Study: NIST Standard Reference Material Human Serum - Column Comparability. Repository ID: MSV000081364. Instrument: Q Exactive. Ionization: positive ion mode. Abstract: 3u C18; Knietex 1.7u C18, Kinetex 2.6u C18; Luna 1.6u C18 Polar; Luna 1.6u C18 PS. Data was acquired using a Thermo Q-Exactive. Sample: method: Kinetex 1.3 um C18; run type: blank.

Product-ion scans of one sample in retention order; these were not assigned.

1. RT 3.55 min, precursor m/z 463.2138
89.0601(10), 184.8334(7), 203.1085(8), 373.1864(11), 403.1915(16), 433.2039(14), 456.4525(11), 463.2187(100)

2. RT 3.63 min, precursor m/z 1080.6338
73.0470(15), 75.0264(10), 77.0419(19), 79.0212(13), 91.0574(100), 93.0365(40), 105.0731(20), 114.0733(4), 147.1198(15), 161.1357(25), 167.0559(16), 169.0346(7), 211.0276(9), 223.0627(12), 225.0428(15), 227.0224(21), 229.0015(11), 268.9794(13), 269.0126(14), 283.0302(21), 285.0092(18), 285.0447(8), 293.1406(15), 299.0612(15), 342.9966(7), 345.0130(6), 355.0709(13), 359.0295(14), 363.2199(7), 425.1471(16), 429.1048(10), 447.3466(9), 461.3288(4), 495.2272(8), 531.4078(8), 663.4118(4)

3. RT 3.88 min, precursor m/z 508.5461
57.0703(30), 89.0597(100), 284.2937(51)

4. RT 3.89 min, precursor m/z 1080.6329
73.0471(18), 75.0265(8), 77.0419(17), 79.0212(9), 91.0574(100), 93.0366(37), 105.0730(18), 119.0889(10), 147.1199(18), 161.1356(25), 167.0557(12), 169.0350(6), 211.0283(11), 223.0640(11), 225.0431(14), 227.0224(23), 229.0015(14), 268.9787(8), 269.0144(10), 283.0301(19), 285.0094(18), 285.0458(10), 293.1415(13), 299.0616(14), 342.9972(8), 345.0139(8), 355.0698(10), 359.0288(13), 363.2199(6), 369.1425(9), 425.1470(17), 447.3458(6), 461.3292(8), 495.2265(7), 531.4063(8), 593.3365(6)

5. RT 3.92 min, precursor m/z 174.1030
87.0439(5), 108.8486(4), 120.8914(3), 133.0758(4), 138.9491(4), 147.0919(4), 155.0636(6), 158.0714(7), 174.1023(100)

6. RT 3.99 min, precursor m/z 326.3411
62.9259(2), 63.0816(2), 74.0602(12), 90.9767(26), 326.3413(100)

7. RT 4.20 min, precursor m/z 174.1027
63.9320(3), 100.1119(5), 128.1435(4), 134.0699(3), 147.0924(3), 158.0718(5), 174.1027(100)

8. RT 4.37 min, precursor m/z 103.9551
59.0609(49), 60.0813(17), 62.9294(100), 67.9547(11)

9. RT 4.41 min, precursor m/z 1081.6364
73.0471(19), 75.0263(10), 77.0419(19), 79.0214(9), 83.0859(5), 91.0574(100), 93.0367(37), 95.0160(6), 105.0730(21), 119.0885(6), 147.1201(18), 161.1359(20), 167.0556(12), 169.0350(9), 211.0271(9), 223.0637(9), 225.0431(13), 227.0219(24), 229.0014(7), 268.9792(10), 269.0128(10), 283.0295(15), 284.0316(5), 285.0093(14), 285.0459(8), 293.1409(14), 299.0606(10), 342.9971(5), 355.0715(8), 359.0291(11), 363.2205(6), 369.1403(6), 425.1474(13), 426.1514(6), 447.3470(6), 531.4080(5)

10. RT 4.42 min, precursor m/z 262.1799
58.0657(8), 262.1795(100)

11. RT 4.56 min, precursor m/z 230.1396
121.9729(13), 148.0866(12), 165.9624(22), 188.0822(9), 188.1181(6), 189.1142(8), 211.1257(95), 212.1281(28), 230.1417(100)

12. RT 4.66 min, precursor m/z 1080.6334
73.0470(19), 75.0265(10), 77.0419(17), 79.0212(7), 91.0574(100), 93.0367(36), 95.0156(5), 105.0731(20), 119.0886(8), 147.1199(15), 161.1356(19), 167.0554(15), 169.0347(7), 211.0271(11), 223.0643(8), 225.0427(16), 227.0219(28), 229.0016(16), 268.9786(10), 269.0150(9), 283.0298(22), 285.0093(15), 285.0449(8), 293.1421(16), 299.0620(13), 329.3234(9), 342.9973(6), 355.0697(8), 359.0288(11), 369.1410(9), 425.1488(19), 429.1044(7), 447.3471(6), 461.3300(7), 495.2213(5), 531.4071(7)

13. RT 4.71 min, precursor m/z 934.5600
73.0470(19), 75.0263(15), 77.0419(29), 79.0212(13), 91.0574(100), 93.0367(69), 95.0158(5), 105.0733(19), 119.0887(9), 147.1202(10), 161.1356(14), 167.0555(11), 211.0270(21), 223.0639(19), 225.0432(36), 227.0224(57), 229.0005(18), 268.9785(16), 269.0158(12), 283.0302(48), 285.0101(22), 285.0456(26), 293.1413(30), 299.0607(26), 329.3230(15), 345.0127(8), 359.0272(11), 369.1402(10), 425.1498(18), 447.3472(7), 461.3305(29), 531.4077(10), 537.3284(7), 593.3394(13), 594.3441(7), 663.4151(17)

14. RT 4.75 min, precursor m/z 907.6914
70.8812(4), 78.1113(4), 91.0574(17), 94.0849(4), 125.9665(4), 147.1202(7), 171.0143(21), 197.0122(20), 198.9905(17), 213.0061(26), 214.9863(31), 229.0019(100), 230.0009(5), 232.9965(21), 239.1134(5), 240.9828(8), 247.0123(22), 248.9908(11), 254.9618(17), 254.9982(8), 267.0897(8), 281.1055(8), 307.2110(9), 325.0768(6), 409.1728(6), 433.3004(39), 434.2975(9), 436.4343(6), 601.4851(55), 602.4904(6), 690.5873(5), 746.7630(6)

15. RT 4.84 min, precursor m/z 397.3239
52.0069(3), 63.9783(4), 86.9498(4), 136.8272(4), 187.8853(4), 248.0677(4), 306.8950(5), 379.3141(100), 380.3159(16), 397.3216(41)

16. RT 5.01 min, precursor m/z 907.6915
52.0482(4), 55.0017(4), 78.9882(4), 91.0575(10), 105.9998(5), 147.0742(6), 171.0144(26), 197.0116(11), 198.9907(9), 213.0068(38), 214.9855(38), 229.0013(100), 231.0172(7), 232.9958(20), 234.2834(5), 239.1141(8), 240.9812(7), 247.0123(43), 248.9891(6), 254.9614(9), 267.0884(7), 281.1060(10), 307.2119(8), 409.1737(8), 433.2981(47), 475.3975(8), 601.4863(52), 602.4873(7)

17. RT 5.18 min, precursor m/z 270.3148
135.0026(17), 229.1101(6), 270.3155(100)

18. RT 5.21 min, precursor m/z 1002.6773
69.0098(6), 73.0470(11), 77.0418(13), 79.0212(13), 83.0856(9), 91.0573(100), 93.0367(44), 95.0160(9), 105.0729(37), 138.1517(7), 147.1200(69), 161.1360(7), 162.1411(8), 169.0341(7), 206.0307(7), 227.0224(44), 229.0006(16), 231.2149(9), 243.7624(7), 247.0132(10), 268.9797(16), 269.0154(14), 283.0286(9), 285.0126(9), 293.1420(13), 294.1429(9), 315.3083(8), 363.2202(28), 447.3461(8), 461.3289(10), 486.2465(8), 495.2268(12), 531.4114(12), 645.9622(8)

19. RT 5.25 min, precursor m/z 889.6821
73.0470(6), 75.0260(9), 77.0419(24), 79.0211(11), 83.0856(6), 91.0574(100), 93.0364(46), 95.0159(11), 105.0730(30), 129.1094(8), 133.1040(8), 147.1200(50), 217.1979(7), 231.2132(8), 315.3069(10), 453.0948(6), 533.9013(6), 566.9932(7), 625.6944(7)

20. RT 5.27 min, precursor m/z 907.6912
62.0470(4), 77.9954(4), 80.0842(5), 91.0575(5), 105.0730(5), 171.0139(31), 197.0124(10), 198.9915(7), 213.0063(29), 214.9858(30), 229.0011(100), 230.9796(5), 232.9959(25), 239.1126(8), 247.0124(30), 248.9928(6), 254.9628(19), 254.9991(9), 267.0900(9), 281.1052(10), 283.0835(10), 297.1004(6), 307.2100(7), 325.0776(7), 433.2971(43), 434.3011(7), 497.9069(5), 601.4864(50), 602.4811(8), 846.5236(5)

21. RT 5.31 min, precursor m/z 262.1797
54.6749(5), 58.0656(12), 79.5081(6), 93.2493(7), 262.1797(100)

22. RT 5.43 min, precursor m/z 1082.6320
73.0471(17), 75.0264(5), 77.0419(23), 79.0212(13), 83.0854(4), 91.0573(100), 92.0564(3), 93.0367(51), 97.1006(3), 105.0730(23), 119.0885(7), 147.1202(17), 161.1357(24), 167.0555(14), 211.0267(7), 223.0643(4), 225.0430(8), 227.0220(19), 228.0227(6), 247.0109(4), 268.9781(5), 269.0144(7), 283.0299(17), 285.0080(6), 293.1417(16), 299.0604(5), 329.3238(7), 355.0694(6), 359.0297(4), 369.1397(4), 404.2029(4), 425.1494(6), 426.1526(4), 427.1485(4), 447.3481(5), 448.3554(4)

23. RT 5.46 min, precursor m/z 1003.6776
73.0472(20), 75.0263(4), 77.0419(30), 79.0212(5), 83.0860(5), 91.0574(100), 93.0368(44), 103.0563(4), 105.0731(30), 129.1099(6), 133.1040(4), 147.1199(64), 161.1357(21), 169.0349(5), 197.0116(5), 211.0290(6), 225.0429(6), 227.0222(36), 229.0011(35), 229.9997(4), 231.2153(5), 254.9633(5), 254.9988(9), 268.9796(15), 269.0148(17), 281.1042(5), 293.1412(22), 294.1427(6), 363.2226(19), 385.1812(4), 439.2219(6), 446.2792(4), 531.4045(8), 532.4120(6), 786.3225(5)

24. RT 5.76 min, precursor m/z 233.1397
59.0608(10), 83.0607(7), 107.0606(8), 109.0761(49), 110.0717(31), 124.0869(75), 133.0764(5), 135.0918(5), 136.0619(8), 136.0869(8), 148.0865(20), 149.0716(10), 149.0826(20), 150.0660(9), 150.0769(8), 150.1029(27), 151.0871(7), 151.0983(23), 164.1185(5), 173.0690(6), 173.1066(6), 174.1021(66), 175.0855(9), 175.0981(20), 175.1225(6), 176.0816(8), 188.1180(6), 190.0974(27), 191.0922(10), 191.1290(41), 192.1112(9), 192.1249(22), 215.0919(8), 215.1306(18), 216.1115(6), 233.1415(100)

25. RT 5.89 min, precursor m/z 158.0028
57.0704(3), 59.0608(3), 64.9777(6), 74.9377(4), 78.9972(4), 90.9766(12), 92.9479(2), 97.0076(40), 99.0553(4), 102.0913(13), 106.9919(29), 112.1121(2), 115.9641(11), 117.9595(5), 125.0025(100), 130.0080(2), 133.9747(5), 135.9701(3), 148.0185(4)

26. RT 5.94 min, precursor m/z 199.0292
55.9348(3), 74.0967(4), 78.9970(3), 88.9685(2), 97.0076(16), 106.9919(33), 115.9642(12), 117.9595(4), 125.0025(100), 125.9614(2), 128.9507(14), 130.0076(2), 130.9666(4), 133.9747(6), 135.9455(4), 135.9701(3), 146.9613(14), 148.0183(4), 148.9769(8), 153.9558(4), 158.0029(38), 158.1541(7), 158.9612(5), 176.0134(29), 176.9590(3)

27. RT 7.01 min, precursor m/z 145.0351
56.9653(3), 62.9295(3), 84.9598(100), 97.0076(6), 102.9702(31), 116.9722(2), 118.9674(2), 120.9808(19), 121.9661(20), 122.0192(71), 138.9912(2)

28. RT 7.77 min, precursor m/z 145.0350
56.9653(3), 84.9597(100), 85.9631(3), 97.0076(7), 102.9702(32), 118.9674(2), 120.9807(19), 121.9660(15), 122.0191(94), 138.9915(2)

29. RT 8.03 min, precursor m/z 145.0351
56.9652(4), 84.9597(100), 85.9630(3), 97.0076(7), 102.9702(29), 120.9807(19), 121.9660(12), 122.0192(89), 138.9912(2)

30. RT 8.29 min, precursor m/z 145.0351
56.9652(4), 62.9295(3), 84.9597(100), 97.0075(9), 102.9702(32), 120.9807(19), 121.9660(11), 122.0191(87), 138.9915(3)

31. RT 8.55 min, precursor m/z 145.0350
56.9652(4), 84.9597(100), 85.9629(2), 97.0075(8), 102.9701(30), 120.9807(20), 121.9662(9), 122.0191(92), 138.9912(3)

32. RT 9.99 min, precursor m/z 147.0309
64.9276(16), 83.0131(4), 84.9599(5), 88.9527(5), 97.0075(16), 105.9538(6), 120.0237(6), 122.0193(9), 123.0232(3), 123.9643(100), 124.0149(67), 130.0074(7), 142.0256(14), 147.0309(4)

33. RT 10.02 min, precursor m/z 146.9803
64.9276(17), 83.0129(4), 84.9599(5), 88.9528(2), 97.0076(18), 105.9539(11), 120.0234(7), 121.9661(2), 122.0190(8), 123.0227(2), 123.9644(100), 124.0149(80), 130.0079(5), 142.0257(11), 146.9805(4)

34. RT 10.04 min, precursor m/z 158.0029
55.9348(19), 72.9373(3), 78.9971(5), 88.9684(4), 90.9476(5), 97.0076(41), 106.9918(33), 107.9504(3), 125.0024(100), 125.9609(6), 128.9507(20), 135.9453(11), 146.9612(19), 148.0184(3), 153.9558(10)

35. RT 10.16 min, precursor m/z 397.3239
379.2289(6), 379.3137(100), 380.3178(13), 397.3239(24)

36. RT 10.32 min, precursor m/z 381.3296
69.9116(1), 101.1080(2), 129.0477(22), 145.0426(15), 153.0043(2), 215.9763(2), 300.0327(2), 306.0115(2), 363.3201(7), 381.3297(100)

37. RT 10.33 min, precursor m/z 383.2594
83.8939(3), 90.9763(5), 183.8322(4), 213.9222(3), 350.8486(4), 365.2496(15), 383.2586(100)

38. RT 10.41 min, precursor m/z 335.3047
56.0820(2), 69.0451(4), 90.9767(4), 270.8682(3), 314.3680(2), 326.8926(3), 335.3051(100)

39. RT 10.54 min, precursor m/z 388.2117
89.0595(9), 90.9768(15), 105.0334(9), 163.0753(100), 167.0548(12), 184.8888(80), 185.8983(7), 223.0649(27), 225.0431(14), 252.8762(29), 299.0601(9)

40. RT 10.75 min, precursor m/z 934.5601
71.0103(5), 73.0471(22), 75.0263(10), 77.0418(24), 91.0574(100), 93.0367(42), 95.0159(6), 105.0730(9), 161.1358(32), 167.0545(9), 189.9243(5), 211.0276(6), 223.0648(6), 225.0431(23), 227.0216(40), 229.0015(7), 268.9783(11), 283.0288(39), 285.0117(12), 285.0450(25), 293.1414(33), 299.0617(20), 305.7307(6), 355.0682(11), 359.0280(9), 369.1424(7), 384.1701(6), 425.1504(9), 441.1800(10), 461.3288(29), 593.3348(8), 759.8865(6)
